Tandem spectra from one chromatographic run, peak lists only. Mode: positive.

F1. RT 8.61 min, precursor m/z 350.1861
|m/z|height|
|---|---|
|83.0492|100|
|234.1127|42|
|252.1223|25|
|232.1336|19|
|206.1176|16|
|164.1067|14|
|119.0874|12|
|98.0604|12|
|145.0657|11|
|250.1432|10|
|230.1163|10|
|147.0795|9|
|86.0606|8|
|258.1148|7|

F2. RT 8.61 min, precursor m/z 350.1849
|m/z|height|
|---|---|
|83.0490|100|
|234.1144|35|
|252.1237|22|
|232.1335|20|
|98.0602|10|
|164.1069|9|
|206.1184|9|
|119.0871|8|
|204.1392|8|
|145.0651|8|
|250.1434|6|
|86.0606|6|
|258.1107|6|
|147.0826|6|

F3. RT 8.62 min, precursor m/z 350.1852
|m/z|height|
|---|---|
|83.0491|100|
|234.1130|31|
|252.1237|22|
|232.1335|16|
|164.1080|16|
|206.1159|15|
|86.0590|13|
|98.0607|12|
|258.1108|10|
|119.0843|9|
|147.0807|9|
|235.1180|9|
|204.1435|8|
|84.0513|8|

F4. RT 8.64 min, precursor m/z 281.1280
|m/z|height|
|---|---|
|83.0490|100|
|105.0331|38|
|123.0453|30|
|165.0531|13|
|137.0611|11|
|95.0513|8|
|84.0557|8|
|183.0639|6|
|109.0653|3|
|145.0635|3|
|163.0802|2|
|166.0764|2|
|138.0703|2|
|96.0130|2|

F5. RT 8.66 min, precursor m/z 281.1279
|m/z|height|
|---|---|
|83.0490|100|
|105.0334|33|
|123.0440|26|
|165.0549|13|
|137.0596|10|
|95.0484|7|
|84.0529|6|
|183.0650|4|
|106.0358|3|
|109.0652|2|
|124.0445|2|
|163.0751|2|
|166.0565|2|
|221.1164|2|

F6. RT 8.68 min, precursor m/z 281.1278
|m/z|height|
|---|---|
|83.0490|100|
|105.0337|38|
|123.0443|27|
|165.0546|14|
|137.0603|13|
|95.0493|9|
|183.0646|5|
|84.0523|5|
|124.0467|3|
|77.0381|3|
|106.0363|3|
|109.0639|2|
|67.0541|1|
|93.0714|1|

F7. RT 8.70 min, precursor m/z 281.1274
|m/z|height|
|---|---|
|83.0490|100|
|105.0337|33|
|123.0441|26|
|165.0551|11|
|137.0596|11|
|95.0491|7|
|183.0643|6|
|84.0517|5|
|77.0381|2|
|106.0370|2|
|124.0474|2|
|67.0533|2|
|109.0648|2|
|117.0714|1|

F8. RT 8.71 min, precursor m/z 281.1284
|m/z|height|
|---|---|
|83.0489|100|
|105.0336|36|
|123.0437|26|
|165.0547|12|
|137.0600|11|
|95.0495|8|
|183.0655|6|
|84.0531|4|
|106.0376|3|
|109.0643|2|
|77.0380|2|
|124.0468|2|
|67.0551|1|
|166.0587|1|

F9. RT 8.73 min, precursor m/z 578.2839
|m/z|height|
|---|---|
|281.1382|100|
|183.0656|30|
|282.1442|17|
|221.1182|17|
|83.0493|11|
|263.1285|9|
|222.1201|3|
|163.0750|3|
|181.0878|3|
|184.0724|3|
|165.0536|2|
|283.1422|2|
|300.1151|1|
|264.1308|1|

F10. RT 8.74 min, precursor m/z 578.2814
|m/z|height|
|---|---|
|281.1383|100|
|183.0659|28|
|282.1429|14|
|221.1191|11|
|263.1282|8|
|83.0502|6|
|163.0764|4|
|184.0686|3|
|222.1224|2|
|300.1256|2|
|283.1452|2|
|181.0866|1|
|264.1383|1|
|165.0574|1|

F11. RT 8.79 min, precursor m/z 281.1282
|m/z|height|
|---|---|
|83.0490|100|
|123.0441|36|
|183.0652|32|
|165.0546|11|
|95.0497|10|
|84.0527|5|
|137.0594|3|
|67.0543|3|
|184.0670|3|
|125.0230|3|
|124.0472|2|
|141.0554|2|
|105.0343|2|
|79.0543|2|

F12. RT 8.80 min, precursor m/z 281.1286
|m/z|height|
|---|---|
|83.0490|100|
|123.0440|36|
|183.0652|32|
|165.0542|12|
|95.0494|10|
|84.0525|5|
|137.0590|4|
|67.0550|3|
|184.0688|3|
|125.0231|3|
|124.0476|3|
|141.0548|2|
|79.0541|1|
|105.0334|1|

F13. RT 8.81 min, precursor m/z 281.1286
|m/z|height|
|---|---|
|83.0492|100|
|123.0443|35|
|183.0654|32|
|95.0490|11|
|165.0546|10|
|84.0530|5|
|137.0596|3|
|184.0682|3|
|67.0548|3|
|125.0246|3|
|124.0482|2|
|141.0534|2|
|79.0540|2|
|109.0648|1|

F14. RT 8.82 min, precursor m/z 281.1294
|m/z|height|
|---|---|
|83.0492|100|
|123.0442|34|
|183.0657|33|
|95.0492|11|
|165.0541|10|
|84.0523|5|
|67.0547|4|
|137.0598|4|
|184.0693|3|
|125.0244|2|
|141.0564|2|
|124.0478|2|
|79.0547|1|
|109.0647|1|

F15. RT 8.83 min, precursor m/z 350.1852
|m/z|height|
|---|---|
|234.1124|100|
|83.0488|84|
|252.1226|58|
|164.1052|31|
|206.1189|26|
|235.1185|16|
|121.0648|14|
|86.0592|13|
|119.0859|12|
|98.0613|10|
|253.1241|9|
|232.1330|9|
|192.1026|8|
|250.1404|7|

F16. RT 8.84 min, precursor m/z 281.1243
|m/z|height|
|---|---|
|83.0493|100|
|123.0441|34|
|183.0656|30|
|95.0494|12|
|165.0547|10|
|84.0525|5|
|137.0593|3|
|125.0238|3|
|67.0541|3|
|184.0686|3|
|124.0473|2|
|141.0549|2|
|105.0333|1|
|79.0549|1|

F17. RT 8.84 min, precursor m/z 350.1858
|m/z|height|
|---|---|
|234.1120|100|
|83.0493|78|
|252.1226|49|
|206.1195|36|
|164.1072|23|
|86.0592|18|
|232.1346|16|
|235.1165|15|
|98.0636|14|
|121.0660|10|
|253.1236|9|
|81.0695|7|
|119.0839|7|
|204.1419|6|

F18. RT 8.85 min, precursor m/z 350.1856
|m/z|height|
|---|---|
|234.1117|100|
|83.0491|79|
|252.1223|35|
|206.1184|30|
|164.1062|27|
|235.1176|14|
|86.0600|14|
|121.0645|12|
|232.1333|11|
|84.0535|9|
|119.0869|9|
|98.0589|9|
|192.1018|7|
|124.0742|7|

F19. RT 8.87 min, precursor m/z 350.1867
|m/z|height|
|---|---|
|234.1144|100|
|83.0492|88|
|252.1224|62|
|206.1191|30|
|164.1089|22|
|98.0611|15|
|232.1385|14|
|192.0991|14|
|204.1342|13|
|235.1139|13|
|119.0849|11|
|86.0610|11|
|121.0616|8|
|216.1056|8|

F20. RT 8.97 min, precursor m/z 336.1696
|m/z|height|
|---|---|
|192.1012|100|
|238.1069|71|
|83.0493|68|
|190.1204|24|
|193.1078|13|
|239.1127|12|
|220.0910|9|
|174.0875|7|
|236.1269|6|
|236.1817|5|
|216.1014|5|
|84.0523|4|
|210.1078|4|
|164.1039|4|

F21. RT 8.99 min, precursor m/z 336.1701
|m/z|height|
|---|---|
|192.1019|100|
|83.0488|88|
|238.1069|76|
|190.1211|37|
|193.1059|14|
|239.1094|14|
|174.0888|11|
|220.0977|9|
|216.1059|9|
|191.1281|7|
|84.0541|7|
|196.0910|6|
|188.1047|6|
|81.0698|5|

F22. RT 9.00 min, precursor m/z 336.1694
|m/z|height|
|---|---|
|83.0494|100|
|192.1022|80|
|238.1076|65|
|190.1211|28|
|220.0973|9|
|239.1107|9|
|174.0914|8|
|216.1049|7|
|236.1294|7|
|196.0961|7|
|193.1042|6|
|188.1058|5|
|150.0928|5|
|210.1134|4|

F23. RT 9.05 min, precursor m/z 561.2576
|m/z|height|
|---|---|
|83.0491|100|
|263.1257|70|
|281.1401|21|
|264.1270|12|
|181.0874|10|
|84.0510|7|
|163.0798|6|
|137.0956|5|
|282.1518|4|
|135.1129|4|
|83.0901|2|
|245.1168|2|
|207.0611|2|
|164.0743|2|

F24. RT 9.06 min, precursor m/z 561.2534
|m/z|height|
|---|---|
|83.0487|100|
|263.1273|85|
|281.1374|26|
|181.0863|16|
|264.1322|12|
|163.0756|8|
|84.0518|4|
|237.1444|4|
|282.1481|3|
|219.1371|3|
|135.1143|3|
|137.0946|3|
|265.1368|3|
|245.1121|2|

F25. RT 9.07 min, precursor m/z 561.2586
|m/z|height|
|---|---|
|83.0490|100|
|263.1278|80|
|281.1393|16|
|181.0865|15|
|264.1343|9|
|163.0755|6|
|84.0532|5|
|282.1501|4|
|237.1446|4|
|137.0969|3|
|135.1194|2|
|265.1355|2|
|245.1160|2|
|238.1812|2|

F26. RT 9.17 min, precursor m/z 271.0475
|m/z|height|
|---|---|
|153.0184|100|
|154.0322|43|
|145.0271|41|
|153.0744|37|
|243.0532|36|

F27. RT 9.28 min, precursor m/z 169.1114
|m/z|height|
|---|---|
|81.0694|100|
|123.1143|29|
|67.0531|13|
|79.0595|9|
|82.0742|6|
|91.0532|4|
|95.0875|4|

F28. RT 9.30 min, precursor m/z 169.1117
|m/z|height|
|---|---|
|81.0697|100|
|123.1157|27|
|79.0538|17|
|67.0545|9|
|95.0864|7|
|82.0716|4|
|93.0710|3|
|105.0845|3|
|69.0684|2|
|73.0146|2|
|124.1191|2|

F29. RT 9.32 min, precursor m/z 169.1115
|m/z|height|
|---|---|
|81.0703|100|
|123.1180|22|
|79.0541|13|
|95.0856|11|
|67.0556|10|
|109.0982|4|
|82.0736|3|
|77.0406|3|
|71.0477|3|
|124.1235|3|
|69.0683|2|

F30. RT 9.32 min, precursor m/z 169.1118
|m/z|height|
|---|---|
|81.0687|100|
|123.1175|30|
|79.0550|15|
|67.0532|11|
|95.0861|9|
|109.0979|5|
|82.0743|4|
|71.0493|4|
|125.1175|3|
|124.1239|2|
|66.0466|2|
|94.0751|2|
|91.0629|2|

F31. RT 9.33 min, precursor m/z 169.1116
|m/z|height|
|---|---|
|81.0702|100|
|123.1170|29|
|79.0532|16|
|95.0855|15|
|67.0526|14|
|82.0735|7|
|124.1230|5|
|65.0373|5|
|69.0680|3|
|121.0967|3|
|109.0998|3|
|71.0471|3|
|83.0867|2|

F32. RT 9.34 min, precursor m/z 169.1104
|m/z|height|
|---|---|
|81.0694|100|
|123.1173|25|
|79.0532|16|
|95.0867|11|
|67.0541|10|
|68.0563|5|
|80.0592|5|
|93.0689|5|
|82.0724|4|
|124.1169|4|
|121.1090|3|

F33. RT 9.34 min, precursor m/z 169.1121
|m/z|height|
|---|---|
|81.0697|100|
|123.1180|35|
|67.0555|13|
|79.0539|13|
|69.0725|8|
|95.0863|6|
|109.1107|4|
|82.0761|3|
|124.1273|3|

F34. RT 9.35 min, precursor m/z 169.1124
|m/z|height|
|---|---|
|81.0697|100|
|123.1163|36|
|79.0530|18|
|67.0533|12|
|95.0859|12|
|82.0726|7|
|95.1084|5|
|71.0499|4|
|124.1163|4|

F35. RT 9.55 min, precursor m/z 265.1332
|m/z|height|
|---|---|
|83.0493|100|
|125.0593|54|
|167.0722|32|
|81.0668|12|
|107.0482|11|
|126.0626|11|
|121.0642|10|
|79.0532|8|
|165.0906|6|
|95.0089|6|
|149.0590|6|
|117.0875|5|
|163.0736|5|
|164.0862|5|

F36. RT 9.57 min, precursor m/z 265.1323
|m/z|height|
|---|---|
|83.0487|100|
|125.0591|45|
|167.0710|44|
|121.0640|7|
|79.0529|7|
|126.0597|6|
|81.0688|5|
|107.0508|5|
|84.0512|5|
|149.0580|4|
|77.0375|3|
|163.0767|3|
|97.0667|2|
|55.0575|2|

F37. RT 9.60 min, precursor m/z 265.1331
|m/z|height|
|---|---|
|83.0493|100|
|125.0597|41|
|167.0708|38|
|79.0542|9|
|84.0518|9|
|121.0644|9|
|107.0497|9|
|81.0714|4|
|126.0647|4|
|149.0611|4|
|168.0743|3|
|119.0858|3|
|123.0431|2|
|191.0720|1|

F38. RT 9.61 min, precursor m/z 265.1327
|m/z|height|
|---|---|
|83.0490|100|
|125.0599|41|
|167.0701|40|
|121.0649|10|
|79.0540|7|
|107.0481|7|
|149.0596|6|
|84.0523|5|
|81.0685|4|
|168.0742|4|
|97.0653|3|
|126.0630|3|
|93.0703|2|
|119.0873|2|

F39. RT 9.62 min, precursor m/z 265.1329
|m/z|height|
|---|---|
|83.0489|100|
|125.0595|42|
|167.0703|36|
|121.0656|10|
|107.0495|8|
|79.0540|8|
|84.0506|6|
|149.0583|6|
|81.0693|5|
|168.0705|3|
|126.0635|3|
|135.0791|2|
|93.0709|2|
|97.0670|2|

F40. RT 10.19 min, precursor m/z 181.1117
|m/z|height|
|---|---|
|107.0860|100|
|93.0699|90|
|135.1164|82|
|121.1017|47|
|79.0528|36|
|95.0865|34|
|163.1123|34|
|105.0707|33|
|91.0517|31|
|121.0643|18|
|108.0904|17|
|83.0478|16|
|81.0677|15|
|145.1014|15|

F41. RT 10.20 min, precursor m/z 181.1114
|m/z|height|
|---|---|
|107.0852|100|
|135.1152|91|
|93.0698|90|
|121.1022|50|
|95.0856|49|
|81.0693|47|
|105.0704|44|
|91.0549|34|
|145.1018|32|
|79.0556|31|
|163.1132|27|
|69.0685|21|
|121.0635|21|
|119.0872|19|

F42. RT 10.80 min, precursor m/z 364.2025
|m/z|height|
|---|---|
|220.1354|100|
|83.0489|87|
|266.1403|55|
|218.1549|42|
|244.1318|20|
|221.1320|13|
|202.1222|8|
|219.1487|6|
|220.2227|5|
|136.0957|5|
|133.0989|5|
|248.1431|5|
|268.1377|5|
|154.0976|5|

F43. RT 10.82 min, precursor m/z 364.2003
|m/z|height|
|---|---|
|83.0492|100|
|220.1334|92|
|218.1562|57|
|266.1404|57|
|244.1312|20|
|221.1359|17|
|264.1532|12|
|300.1921|12|
|84.0523|10|
|202.1190|8|
|248.1261|8|
|267.1396|7|
|219.1554|6|
|300.2318|6|

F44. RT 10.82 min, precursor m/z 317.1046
|m/z|height|
|---|---|
|83.0487|100|
|219.0443|28|
|221.0379|16|
|125.0606|6|
|220.0445|5|
|79.0553|5|

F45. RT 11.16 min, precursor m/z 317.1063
|m/z|height|
|---|---|
|83.0492|100|
|219.0425|15|
|95.0466|14|
|221.0401|11|
|67.0546|10|
|119.0437|10|
|113.0120|10|
|173.0363|9|
|123.0420|9|
|79.0514|8|
|201.0429|7|
|84.0537|6|
|101.0593|6|
|81.0355|6|

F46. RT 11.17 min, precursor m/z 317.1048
|m/z|height|
|---|---|
|83.0492|100|
|219.0412|36|
|173.0379|20|
|113.0173|15|
|221.0365|11|
|95.0502|10|
|79.0536|10|
|84.0512|9|
|201.0287|9|
|143.0033|6|
|67.0524|6|
|165.0639|5|

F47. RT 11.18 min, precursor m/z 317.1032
|m/z|height|
|---|---|
|83.0485|100|
|219.0405|34|
|221.0366|13|
|123.0418|10|
|95.0481|8|
|173.0340|7|
|67.0560|5|
|105.0395|5|
|201.0310|4|
|183.0200|4|
|220.0450|4|
|79.0548|4|
|81.0692|3|
|141.0107|3|

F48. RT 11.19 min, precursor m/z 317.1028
|m/z|height|
|---|---|
|83.0486|100|
|219.0408|34|
|95.0477|17|
|221.0366|17|
|67.0526|12|
|79.0542|8|
|113.0160|7|
|173.0352|6|
|123.0414|6|
|141.0081|6|
|115.0098|4|
|220.0412|4|
|175.0344|4|
|149.1335|3|

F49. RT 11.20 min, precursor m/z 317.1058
|m/z|height|
|---|---|
|83.0486|100|
|219.0376|42|
|173.0347|17|
|95.0505|15|
|123.0451|12|
|221.0332|10|
|67.0589|7|
|201.0374|7|
|115.0316|5|
|113.0162|5|
|220.0422|4|
|81.0320|4|
|84.0547|4|
|203.0271|4|

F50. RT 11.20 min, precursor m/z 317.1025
|m/z|height|
|---|---|
|83.0490|100|
|219.0412|25|
|95.0494|12|
|173.0388|12|
|67.0539|12|
|221.0368|10|
|79.0525|7|
|113.0165|7|
|201.0295|6|
|123.0464|5|
|84.0531|4|
|93.0727|4|
|220.0460|3|
|145.1113|3|

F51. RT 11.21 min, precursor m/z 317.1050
|m/z|height|
|---|---|
|83.0484|100|
|219.0416|27|
|173.0383|11|
|221.0347|9|
|201.0401|7|
|113.0139|7|
|95.0515|6|
|123.0457|6|
|84.0525|5|
|67.0540|5|
|93.0699|4|
|141.0056|4|
|220.0398|4|
|91.0560|3|

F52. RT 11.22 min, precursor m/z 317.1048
|m/z|height|
|---|---|
|83.0485|100|
|219.0403|30|
|173.0333|16|
|221.0409|9|
|95.0506|9|
|67.0531|6|
|113.0160|6|
|220.0421|5|
|175.0303|4|
|101.0601|4|
|141.0076|3|
|220.0828|3|
|153.0807|3|
|79.0518|3|

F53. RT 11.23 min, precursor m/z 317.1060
|m/z|height|
|---|---|
|83.0486|100|
|219.0390|31|
|95.0507|17|
|201.0278|11|
|113.0132|11|
|84.0508|10|
|173.0382|10|
|79.0526|6|
|123.0423|6|
|221.0386|6|
|220.0462|6|
|221.0742|6|
|67.0568|5|
|175.0273|4|

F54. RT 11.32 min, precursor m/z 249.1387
|m/z|height|
|---|---|
|83.0483|100|
|147.0827|12|
|111.0440|11|
|119.0855|10|
|135.0865|7|
|123.0807|7|
|149.0936|6|
|120.0854|5|

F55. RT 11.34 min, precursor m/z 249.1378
|m/z|height|
|---|---|
|83.0487|100|
|111.0440|14|
|93.0686|12|
|81.0673|9|
|67.0660|9|
|91.0555|7|
|95.0832|7|
|147.0958|7|
|95.0481|7|
|119.0853|6|
|191.1211|5|
|79.0568|5|
|84.0502|5|
|149.0916|5|

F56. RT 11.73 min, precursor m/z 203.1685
|m/z|height|
|---|---|
|105.0702|100|
|133.1003|62|
|119.0853|41|
|95.0873|31|
|81.0691|27|
|91.0557|26|
|147.1171|25|
|79.0538|25|
|107.0844|22|
|93.0718|17|
|69.0728|15|
|131.0822|13|
|134.0996|11|
|109.1014|11|

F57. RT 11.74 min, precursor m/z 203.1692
|m/z|height|
|---|---|
|105.0695|100|
|133.1019|58|
|119.0853|37|
|147.1172|34|
|81.0702|22|
|93.0693|18|
|95.0873|13|
|67.0523|13|
|79.0515|13|
|121.1006|12|
|107.0866|12|
|109.0999|11|
|161.1319|11|
|69.0677|10|

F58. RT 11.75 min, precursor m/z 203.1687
|m/z|height|
|---|---|
|105.0705|100|
|119.0849|60|
|133.1023|44|
|95.0858|32|
|147.1159|21|
|91.0543|16|
|145.0999|13|
|93.0701|11|
|69.0701|11|
|67.0502|11|
|131.0814|10|
|132.0925|9|
|81.0704|9|
|106.0746|8|

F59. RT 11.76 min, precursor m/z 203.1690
|m/z|height|
|---|---|
|105.0694|100|
|133.0998|39|
|119.0853|25|
|147.1143|18|
|95.0862|14|
|81.0700|13|
|121.1012|13|
|107.0819|12|
|91.0558|12|
|109.1016|12|
|93.0730|12|
|67.0574|10|
|161.1340|7|
|148.1177|7|

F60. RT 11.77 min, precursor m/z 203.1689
|m/z|height|
|---|---|
|105.0698|100|
|133.1017|50|
|119.0858|39|
|147.1163|33|
|109.0984|18|
|81.0687|13|
|95.0862|10|
|91.0558|10|
|145.1013|9|
|93.0690|8|
|121.1020|8|
|69.0707|8|
|79.0530|8|
|132.0898|7|

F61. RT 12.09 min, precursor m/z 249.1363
|m/z|height|
|---|---|
|83.0484|100|
|111.0448|27|
|121.1007|13|
|149.0924|13|
|119.0822|13|
|107.0830|11|
|91.0511|11|
|93.0717|10|
|109.0580|9|
|135.0807|7|
|147.0747|7|
|185.1351|7|
|67.0550|7|
|131.0825|6|

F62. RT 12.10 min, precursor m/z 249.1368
|m/z|height|
|---|---|
|83.0485|100|
|119.0837|18|
|111.0419|15|
|107.0879|11|
|79.0533|11|
|121.0640|11|
|149.0996|10|
|105.0674|10|
|165.0933|10|
|91.0542|9|
|67.0527|8|
|95.0489|7|
|80.0565|7|
|149.0609|7|

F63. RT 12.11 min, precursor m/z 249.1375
|m/z|height|
|---|---|
|83.0496|100|
|111.0440|25|
|93.0689|18|
|149.0949|17|
|105.0673|16|
|147.0839|15|
|119.0854|15|
|109.0679|14|
|107.0885|11|
|175.0780|11|
|151.0716|10|
|91.0541|10|
|129.0691|9|
|149.0582|9|

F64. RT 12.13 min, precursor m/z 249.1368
|m/z|height|
|---|---|
|83.0478|100|
|147.0768|14|
|111.0429|13|
|105.0718|13|
|91.0522|13|
|79.0525|10|
|67.0569|10|
|131.0836|9|
|109.0647|7|
|97.0268|7|
|117.0755|7|
|96.0959|7|
|121.0625|7|
|137.0521|6|

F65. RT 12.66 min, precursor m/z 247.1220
|m/z|height|
|---|---|
|83.0488|100|
|95.0135|41|
|84.0505|10|
|135.1171|4|
|129.0717|3|
|107.0873|3|
|93.0719|3|

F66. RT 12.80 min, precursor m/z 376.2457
|m/z|height|
|---|---|
|302.1811|100|
|292.2012|66|
|293.1916|36|
|209.1481|19|
|134.0788|18|
|358.2509|18|
|303.1923|18|
|225.0752|17|

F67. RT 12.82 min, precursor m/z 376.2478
|m/z|height|
|---|---|
|302.1866|100|
|292.2014|52|
|293.1849|51|
|209.1293|42|
|358.2452|29|
|303.1900|23|
|219.1107|13|
|275.1777|13|
|210.1261|11|
|135.0357|7|
|276.1650|7|
|57.0690|6|
|294.1944|6|
|359.2538|6|

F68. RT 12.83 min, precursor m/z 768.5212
|m/z|height|
|---|---|
|376.2591|100|
|393.2845|83|
|377.2664|28|
|394.2905|27|
|378.2551|7|
|395.2947|5|

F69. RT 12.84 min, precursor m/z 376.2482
|m/z|height|
|---|---|
|302.1844|100|
|292.2017|66|
|293.1907|54|
|209.1279|40|
|303.1954|17|
|358.2481|17|
|275.1747|12|
|294.1862|11|
|218.1273|9|
|208.1457|6|
|210.1251|6|
|210.1644|6|
|359.2553|6|
|191.1103|5|

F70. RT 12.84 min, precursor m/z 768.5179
|m/z|height|
|---|---|
|376.2580|100|
|393.2846|72|
|377.2642|24|
|394.2840|22|
|378.2679|3|
|395.2922|3|

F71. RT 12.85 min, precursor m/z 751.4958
|m/z|height|
|---|---|
|376.2607|100|
|377.2711|31|
|378.2681|12|
|395.2682|5|

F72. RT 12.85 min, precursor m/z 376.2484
|m/z|height|
|---|---|
|302.1861|100|
|292.2030|61|
|293.1908|56|
|209.1297|31|
|303.1899|22|
|358.2489|16|
|275.1752|10|
|218.1270|10|
|208.1466|8|
|294.1946|7|
|57.0702|6|
|274.1915|6|
|359.2523|6|
|126.0535|5|

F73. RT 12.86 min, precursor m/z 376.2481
|m/z|height|
|---|---|
|302.1855|100|
|292.2030|67|
|293.1882|58|
|209.1291|37|
|303.1868|18|
|275.1753|15|
|358.2481|13|
|219.1097|9|
|208.1402|9|
|359.2463|7|
|126.0566|7|
|218.1335|7|
|294.1852|6|
|210.1263|5|

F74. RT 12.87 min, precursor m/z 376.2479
|m/z|height|
|---|---|
|302.1860|100|
|292.2000|62|
|293.1913|62|
|209.1275|40|
|303.1884|23|
|294.1900|16|
|275.1807|15|
|358.2514|13|
|218.1261|13|
|359.2549|6|
|219.1123|6|
|210.1179|5|
|276.1741|5|

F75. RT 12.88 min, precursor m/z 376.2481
|m/z|height|
|---|---|
|302.1865|100|
|292.2025|74|
|293.1910|60|
|209.1276|40|
|303.1906|20|
|294.1874|18|
|358.2535|17|
|275.1749|12|
|218.1318|10|
|359.2465|7|
|210.1248|6|
|219.1098|5|
|126.0584|5|
|293.2762|5|

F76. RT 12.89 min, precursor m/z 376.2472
|m/z|height|
|---|---|
|302.1862|100|
|292.2032|68|
|293.1883|54|
|209.1279|42|
|358.2486|19|
|303.1849|17|
|275.1774|11|
|294.1839|9|
|218.1356|5|
|210.1258|4|
|292.2957|4|
|219.1414|4|
|57.0707|4|

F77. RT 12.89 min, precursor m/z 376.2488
|m/z|height|
|---|---|
|302.1830|100|
|293.1866|73|
|292.2012|62|
|209.1287|31|
|303.1913|27|
|294.1887|14|
|275.1785|11|
|358.2436|9|
|359.2497|7|
|218.1285|6|
|126.0499|5|
|210.1151|5|
|208.1443|5|
|125.0713|4|

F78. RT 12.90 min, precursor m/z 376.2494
|m/z|height|
|---|---|
|302.1848|100|
|292.2013|86|
|293.1870|70|
|209.1267|58|
|294.1846|23|
|303.1846|23|
|358.2531|18|
|218.1248|15|
|208.1431|13|
|275.1790|11|
|126.0541|9|
|210.1288|9|
|219.1187|9|
|359.2491|8|

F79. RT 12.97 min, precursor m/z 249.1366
|m/z|height|
|---|---|
|83.0488|100|
|151.0741|35|
|95.0131|16|
|109.0638|11|
|84.0538|7|
|91.0562|5|
|123.0794|4|
|152.0796|3|
|81.0715|3|
|119.0920|3|
|95.0827|3|
|147.0891|2|
|105.0696|2|
|133.0686|2|

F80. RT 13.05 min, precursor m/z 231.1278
|m/z|height|
|---|---|
|83.0487|100|
|105.0696|12|
|133.0652|10|
|84.0537|9|
|121.0294|6|
|93.0321|4|
|165.0738|4|
|109.0562|3|
|157.1126|3|
|133.1048|3|

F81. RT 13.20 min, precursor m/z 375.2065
|m/z|height|
|---|---|
|95.0487|100|
|201.1239|57|
|83.0496|39|
|191.1490|19|
|67.0583|19|
|292.2031|16|
|209.1294|14|
|133.1001|12|
|315.1990|12|
|96.0555|12|
|175.0812|11|
|287.1950|11|
|343.2068|10|
|193.1645|10|

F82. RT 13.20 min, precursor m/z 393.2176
|m/z|height|
|---|---|
|376.2573|100|
|377.2609|34|
|297.1702|22|
|201.1282|22|
|191.1424|21|
|219.1332|20|
|95.0494|18|
|175.1523|10|
|119.0849|10|
|237.1445|9|
|173.1304|8|
|251.1644|8|
|255.1532|8|
|269.1922|7|

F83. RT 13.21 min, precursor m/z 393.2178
|m/z|height|
|---|---|
|376.2606|100|
|191.1428|73|
|95.0484|34|
|201.1266|32|
|297.1760|27|
|219.1386|27|
|119.0840|24|
|377.2701|24|
|133.0990|23|
|175.1469|22|
|209.1659|12|
|237.1515|11|
|255.1557|11|
|251.1601|10|

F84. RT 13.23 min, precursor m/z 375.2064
|m/z|height|
|---|---|
|95.0489|100|
|83.0506|51|
|201.1289|42|
|315.1945|30|
|67.0551|22|
|191.1418|21|
|269.1922|11|
|333.2074|10|
|231.1378|9|
|175.1486|9|
|219.1290|9|
|177.1290|8|
|113.0933|8|
|119.0818|7|

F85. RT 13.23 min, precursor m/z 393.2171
|m/z|height|
|---|---|
|191.1421|100|
|376.2570|77|
|201.1277|63|
|219.1380|58|
|95.0504|48|
|297.1716|45|
|119.0871|40|
|133.1030|34|
|175.1483|29|
|255.1554|23|
|202.1291|23|
|251.1636|22|
|113.0981|18|
|298.1872|15|

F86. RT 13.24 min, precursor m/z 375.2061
|m/z|height|
|---|---|
|95.0497|100|
|83.0495|49|
|201.1292|45|
|315.1973|33|
|297.1872|24|
|67.0538|20|
|191.1416|19|
|113.0951|15|
|119.0853|13|
|202.1345|13|
|95.0868|12|
|316.1958|10|
|173.1294|10|
|81.0676|9|

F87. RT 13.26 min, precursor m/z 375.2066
|m/z|height|
|---|---|
|95.0494|100|
|83.0503|60|
|201.1288|43|
|315.1974|37|
|67.0543|24|
|191.1413|21|
|316.1927|11|
|113.0943|10|
|192.1461|10|
|297.1868|10|
|175.1514|9|
|219.1341|9|
|95.0852|9|
|133.1053|9|

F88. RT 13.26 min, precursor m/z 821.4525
|m/z|height|
|---|---|
|375.2163|100|
|393.2262|61|
|297.1774|41|
|315.1867|34|
|113.0961|25|
|376.2189|22|
|309.1681|20|
|333.2064|20|
|201.1295|13|
|323.1849|12|
|175.1453|11|
|298.1704|11|
|394.2258|11|
|245.1561|10|

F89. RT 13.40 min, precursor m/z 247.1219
|m/z|height|
|---|---|
|83.0495|100|
|95.0134|15|
|151.0765|12|
|84.0526|7|
|133.0690|5|
|145.0707|4|
|123.0872|3|

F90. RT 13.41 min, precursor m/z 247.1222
|m/z|height|
|---|---|
|83.0490|100|
|95.0141|22|
|151.0748|15|
|109.0629|5|
|79.0538|4|
|81.0318|4|
|119.0768|4|
|84.0511|3|
|105.0671|3|
|123.0322|3|

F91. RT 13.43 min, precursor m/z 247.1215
|m/z|height|
|---|---|
|83.0492|100|
|95.0144|21|
|151.0740|14|
|133.0628|3|
|173.0664|3|
|109.0672|2|
|96.0149|2|

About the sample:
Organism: Eremophila fallax
Acquired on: micrOTOF-Q II
Material: leaf extract
Setting: eremean
Phylogenetic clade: ag
Project: Plant tribe Myoporeae: 291 species and subspecies
Repository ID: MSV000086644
